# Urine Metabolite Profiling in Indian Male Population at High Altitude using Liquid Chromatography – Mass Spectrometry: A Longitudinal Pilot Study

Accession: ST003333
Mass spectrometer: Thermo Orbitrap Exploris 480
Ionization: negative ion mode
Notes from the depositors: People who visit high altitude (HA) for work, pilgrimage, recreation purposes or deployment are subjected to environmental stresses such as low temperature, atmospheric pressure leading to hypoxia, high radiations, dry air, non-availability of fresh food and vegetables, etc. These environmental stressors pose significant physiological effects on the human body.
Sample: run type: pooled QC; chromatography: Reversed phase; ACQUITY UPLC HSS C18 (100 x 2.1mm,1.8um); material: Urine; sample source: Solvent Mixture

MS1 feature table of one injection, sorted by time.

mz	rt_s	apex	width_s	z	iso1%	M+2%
316.8735	846	1.7e6	3	-	-	-
160.8414	847	1.3e7	6	1	10	-
336.8575	847	1.1e7	4	1	5	54
236.0245	847	8.9e6	5	2	20	-
102.9486	847	8.1e6	5	-	-	-
180.8990	847	7.5e6	5	-	-	-
230.0328	847	5.8e6	6	2	23	-
228.0271	847	4.7e6	5	2	21	-
326.8288	847	4.4e6	4	-	-	-
244.0401	847	4.1e6	6	2	26	-
231.9307	847	3.7e6	10	-	-	-
252.0375	847	3.3e6	5	2	21	-
170.8326	847	2.7e6	4	-	-	-
187.9411	847	2.7e6	10	-	-	-
266.0349	847	2.7e6	5	2	32	-
182.8960	847	2.5e6	6	-	-	-
349.8656	847	2.2e6	5	-	-	-
235.9252	847	2.2e6	22	-	-	-
482.7869	847	2.0e6	3	-	-	-
362.8739	847	1.9e6	7	-	-	-
128.8777	847	1.9e6	15	-	-	-
168.8356	847	1.9e6	3	-	-	-
340.8528	847	1.9e6	3	-	-	-
316.8000	847	1.8e6	5	-	-	-
267.0428	847	1.8e6	5	2	29	-
484.7877	847	1.7e6	5	-	-	-
251.0297	847	1.7e6	4	2	35	-
259.0453	847	1.7e6	5	-	-	-
379.1205	848	8.8e6	13	1	20	4
128.0350	848	5.9e6	11	1	7	-
170.8702	848	3.7e6	7	-	-	-
126.8807	848	3.0e6	14	-	-	-
172.8672	848	2.5e6	6	-	-	-
225.0588	848	2.3e6	8	-	-	-
395.1153	848	2.2e6	14	1	20	-
228.0090	848	2.2e6	5	2	18	-
512.9962	848	2.0e6	4	-	-	-
179.0707	848	1.8e6	13	-	-	-
129.0190	848	1.6e6	6	-	-	-
246.0739	849	1.3e7	16	1	5	5
238.0765	849	9.7e6	9	2	22	-
232.0583	849	8.3e6	12	2	18	-
231.0505	849	4.8e6	13	2	29	-
255.8211	849	4.4e6	7	-	-	-
459.0772	849	3.4e6	13	1	22	8
245.0661	849	3.3e6	9	2	24	-
158.8461	849	2.7e6	4	-	-	-
199.0968	849	2.6e6	12	-	-	-
219.8445	849	2.5e6	7	-	-	-
449.1292	849	2.0e6	11	-	-	-
221.8416	849	1.7e6	7	-	-	-
257.8181	850	4.2e6	7	-	-	-
201.1124	850	2.0e6	33	-	-	-
227.1280	850	1.8e6	18	-	-	-
151.0607	851	2.2e6	22	-	-	-
201.8012	853	1.0e7	6	1	3	10
119.0347	853	3.0e6	10	-	-	-
179.0536	853	2.6e6	38	-	-	-
127.0146	854	2.1e6	8	-	-	-
207.8359	855	5.3e6	18	-	-	-
205.8388	855	5.1e6	10	-	-	-
116.9282	855	4.7e6	5	-	-	-
126.0306	855	4.5e6	14	-	-	-
246.5757	855	3.2e6	16	-	-	-
161.8493	855	2.8e6	11	-	-	-
163.8463	855	2.5e6	17	-	-	-
196.8107	855	2.4e6	16	1	19	-
209.8330	855	1.7e6	17	-	-	-
128.0350	856	5.3e6	9	-	-	-
198.8076	856	3.2e6	14	1	14	51
125.8729	856	2.6e6	12	-	-	-
129.0190	856	2.0e6	40	-	-	-
119.0347	857	3.1e6	6	-	-	-
193.8149	858	5.7e6	11	-	-	-
205.8388	858	4.6e6	4	-	-	-
112.9854	860	7.3e6	7	-	-	-
127.0146	860	2.4e6	9	-	-	-
145.9303	860	1.8e6	23	-	-	-
197.8105	860	1.8e6	14	-	-	-
187.0969	864	2.3e6	21	-	-	-
199.0968	865	2.0e6	8	-	-	-
127.0146	867	2.6e6	16	-	-	-
187.0969	867	2.5e6	10	-	-	-
151.0607	868	1.9e6	12	-	-	-
162.8385	869	6.8e6	6	-	-	-
126.0306	870	4.1e6	9	-	-	-
187.0064	870	1.7e6	14	-	-	-
160.8414	872	7.7e6	4	-	-	-
162.8387	872	7.3e6	4	-	-	-
201.8012	872	6.6e6	16	-	-	-
160.8414	874	6.8e6	12	-	-	-
112.9854	874	3.2e6	5	-	-	-
126.0306	875	4.2e6	6	-	-	-
187.0969	876	2.3e6	4	-	-	-
127.0146	880	2.4e6	6	-	-	-
128.0350	882	4.1e6	13	-	-	-
126.0306	882	4.0e6	3	-	-	-
193.8149	885	2.5e6	23	-	-	-
160.8414	887	6.1e6	60	-	-	-
126.0306	887	4.1e6	10	-	-	-
